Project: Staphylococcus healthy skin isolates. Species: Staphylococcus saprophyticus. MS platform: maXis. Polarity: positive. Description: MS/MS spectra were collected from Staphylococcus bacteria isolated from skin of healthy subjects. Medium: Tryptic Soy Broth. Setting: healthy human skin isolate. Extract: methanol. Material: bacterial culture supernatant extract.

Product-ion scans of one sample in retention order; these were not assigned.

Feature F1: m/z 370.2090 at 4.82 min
86.0985 [16.1%]
107.0910 [15.7%]
183.1568 [19.5%]
188.0507 [24.9%]
206.0473 [13.1%]
229.1224 [12.4%]
229.1524 [100.0%]
231.1247 [29.4%]
245.1161 [13.5%]
272.9782 [13.1%]
273.1387 [42.7%]
274.1313 [12.1%]
301.1252 [29.0%]
360.9718 [10.4%]

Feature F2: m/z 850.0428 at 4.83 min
215.1402 [11.4%]
215.9785 [10.9%]
230.1161 [9.1%]
242.1783 [8.8%]
299.9393 [8.6%]
317.9428 [9.4%]
319.9295 [9.9%]
359.9388 [16.2%]
440.2451 [8.9%]
655.9432 [9.9%]
655.9825 [8.9%]
675.9734 [19.4%]
807.9890 [100.0%]
809.0080 [21.6%]

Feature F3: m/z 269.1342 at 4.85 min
95.0903 [7.9%]
105.0610 [8.5%]
209.0757 [11.5%]
251.2019 [15.6%]
253.1505 [7.2%]
269.1312 [100.0%]

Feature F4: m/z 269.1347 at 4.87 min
81.0354 [9.9%]
135.1130 [6.9%]
171.1139 [6.5%]
185.1436 [6.5%]
186.1506 [7.6%]
206.8947 [6.3%]
207.1506 [5.1%]
209.0022 [6.3%]
211.1400 [7.8%]
232.1192 [7.0%]
251.1083 [10.0%]
251.1938 [5.7%]
251.2360 [11.6%]
269.1355 [100.0%]

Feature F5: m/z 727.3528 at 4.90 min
155.1063 [27.1%]
211.1379 [62.6%]
261.0758 [100.0%]
307.0844 [33.1%]
326.2107 [86.5%]
327.2178 [38.8%]
374.1585 [100.0%]
375.1780 [29.2%]
402.1595 [40.6%]
403.1609 [31.3%]
514.3142 [27.4%]
612.2393 [34.5%]
612.2916 [33.8%]
727.3505 [34.2%]

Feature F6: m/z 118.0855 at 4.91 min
103.2486 [12.8%]
118.0886 [100.0%]

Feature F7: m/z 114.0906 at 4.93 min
113.0417 [23.2%]
113.9627 [36.2%]
114.0470 [22.8%]
114.0689 [15.2%]
114.0913 [100.0%]

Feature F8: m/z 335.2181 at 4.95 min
171.1127 [79.3%]
201.1198 [65.9%]
213.0621 [61.0%]
217.0593 [63.4%]
217.1628 [54.9%]
245.1731 [59.7%]
265.1197 [43.9%]
281.2350 [46.3%]
292.1114 [40.3%]
308.2569 [31.7%]
316.1328 [70.7%]
319.2773 [41.5%]
333.1743 [62.2%]
333.2042 [100.0%]

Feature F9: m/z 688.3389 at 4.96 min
183.1486 [47.8%]
211.1426 [65.7%]
229.1491 [24.0%]
268.0694 [56.4%]
326.2062 [100.0%]
327.1942 [19.1%]
335.1506 [89.6%]
336.1538 [24.6%]
363.1451 [51.9%]
460.1924 [39.5%]
461.2053 [22.2%]
573.2719 [46.5%]
574.2949 [18.4%]
688.3470 [29.3%]

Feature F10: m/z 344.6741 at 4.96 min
116.0721 [37.3%]
194.1251 [11.4%]
241.0814 [15.1%]
250.0626 [21.4%]
251.1658 [13.2%]
259.1611 [13.2%]
264.1030 [12.2%]
268.0658 [46.8%]
269.0348 [12.4%]
279.0419 [15.3%]
295.1801 [13.0%]
335.1489 [100.0%]
336.1255 [13.0%]
337.1588 [13.0%]

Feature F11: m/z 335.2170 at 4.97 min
133.0832 [8.4%]
136.0757 [23.2%]
182.0703 [14.0%]
182.0863 [14.0%]
195.1094 [9.1%]
221.1282 [14.0%]
227.0993 [17.5%]
244.1372 [21.1%]
277.1323 [11.6%]
290.1640 [7.7%]
331.1176 [11.6%]
333.0026 [5.3%]
335.2123 [100.0%]

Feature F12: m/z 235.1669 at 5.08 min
115.0773 [53.6%]
132.9826 [58.3%]
177.0806 [52.4%]
177.1001 [100.0%]
188.0870 [75.0%]
217.1608 [47.6%]
218.0802 [57.1%]
218.1171 [77.4%]

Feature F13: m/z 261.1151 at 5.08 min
97.0841 [27.8%]
136.0714 [22.7%]
209.1883 [18.1%]
220.1110 [17.7%]
237.1071 [10.1%]
261.1132 [100.0%]

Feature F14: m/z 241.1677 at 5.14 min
195.1683 [2.5%]
223.1821 [4.9%]
239.0873 [4.9%]
241.1667 [100.0%]

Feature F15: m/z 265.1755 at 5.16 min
149.0607 [31.5%]
206.1455 [13.9%]
233.0204 [14.4%]
233.1086 [32.1%]
265.1732 [100.0%]

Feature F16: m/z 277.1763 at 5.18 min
194.9893 [10.1%]
195.0779 [7.2%]
217.1774 [3.9%]
227.1007 [6.3%]
229.9974 [7.3%]
233.1316 [9.3%]
237.0472 [7.5%]
246.9888 [5.7%]
270.9329 [6.5%]
273.8540 [7.3%]
275.2768 [7.2%]
277.1738 [100.0%]

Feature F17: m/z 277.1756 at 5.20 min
133.0883 [9.0%]
136.0874 [7.6%]
149.0205 [8.5%]
155.0821 [7.3%]
177.1179 [8.8%]
211.9778 [9.6%]
220.1195 [3.3%]
233.0671 [8.0%]
233.1339 [6.0%]
259.0965 [6.1%]
277.1750 [100.0%]

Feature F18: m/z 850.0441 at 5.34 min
155.0932 [7.1%]
185.9522 [7.9%]
197.1364 [8.4%]
248.9164 [14.6%]
317.9461 [8.8%]
319.9249 [11.6%]
508.6789 [7.1%]
563.9738 [9.4%]
655.9606 [8.3%]
675.9720 [16.4%]
808.0026 [100.0%]
809.0117 [26.6%]
810.0026 [12.8%]
850.0534 [41.7%]

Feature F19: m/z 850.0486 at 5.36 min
164.9601 [14.4%]
175.9862 [12.4%]
256.9664 [11.6%]
299.9354 [13.0%]
485.7211 [13.4%]
543.9597 [21.4%]
597.2311 [12.2%]
675.9820 [45.3%]
693.9972 [18.0%]
807.9451 [32.1%]
807.9999 [100.0%]
808.9865 [29.5%]
809.0489 [23.0%]
850.0438 [65.1%]

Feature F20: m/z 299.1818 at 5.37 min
203.1804 [13.2%]
205.1225 [14.5%]
239.2342 [12.9%]
274.8864 [3.4%]
294.1951 [6.1%]
297.2031 [7.9%]
299.1813 [100.0%]

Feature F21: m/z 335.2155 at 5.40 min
110.0716 [21.2%]
138.9126 [13.7%]
141.1019 [27.8%]
240.9698 [17.4%]
277.1758 [9.5%]
279.1891 [19.9%]
314.0914 [19.5%]
317.2613 [16.6%]
333.2212 [7.9%]
335.2163 [100.0%]

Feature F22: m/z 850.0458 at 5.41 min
177.1125 [7.7%]
230.1206 [6.9%]
299.9266 [10.4%]
319.9230 [9.2%]
331.1644 [6.3%]
338.9302 [7.3%]
339.9019 [6.8%]
352.9617 [7.0%]
551.9524 [8.8%]
675.9836 [24.2%]
808.0004 [100.0%]
808.9431 [8.3%]
808.9943 [29.5%]
850.0519 [40.2%]

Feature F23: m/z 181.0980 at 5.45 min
140.9609 [15.9%]
168.5653 [11.0%]
181.1006 [100.0%]

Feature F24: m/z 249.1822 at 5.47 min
203.0648 [6.3%]
249.1809 [100.0%]

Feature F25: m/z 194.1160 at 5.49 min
98.0566 [39.7%]
136.0749 [100.0%]
154.9308 [72.1%]
156.0607 [100.0%]
162.0135 [86.8%]
172.9517 [64.7%]
177.0564 [82.4%]
180.8658 [48.5%]

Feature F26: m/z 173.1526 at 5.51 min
81.0710 [10.0%]
83.0496 [17.8%]
103.0583 [14.4%]
103.0753 [21.8%]
128.0897 [16.0%]
130.0418 [10.4%]
155.1416 [13.9%]
173.1497 [100.0%]

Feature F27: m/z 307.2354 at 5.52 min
177.0959 [9.5%]
211.1474 [11.9%]
261.2298 [28.2%]
264.1737 [12.5%]
289.2139 [34.1%]
290.2226 [11.0%]
297.2546 [3.6%]
303.1768 [4.7%]
305.2164 [14.5%]
307.2339 [100.0%]

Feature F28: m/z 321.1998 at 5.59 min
107.0534 [11.9%]
137.1343 [12.8%]
185.1049 [11.9%]
313.0274 [15.6%]
318.0865 [11.0%]
319.2148 [17.7%]
321.2020 [100.0%]

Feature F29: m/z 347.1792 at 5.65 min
102.0437 [21.5%]
215.1167 [44.3%]
229.1199 [44.3%]
230.1355 [36.7%]
245.0718 [79.8%]
329.7192 [32.9%]
339.8546 [100.0%]

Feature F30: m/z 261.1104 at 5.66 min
203.1834 [13.1%]
207.1332 [11.3%]
217.0770 [8.9%]
221.0982 [19.8%]
238.0124 [8.9%]
259.1352 [12.9%]
261.1087 [100.0%]
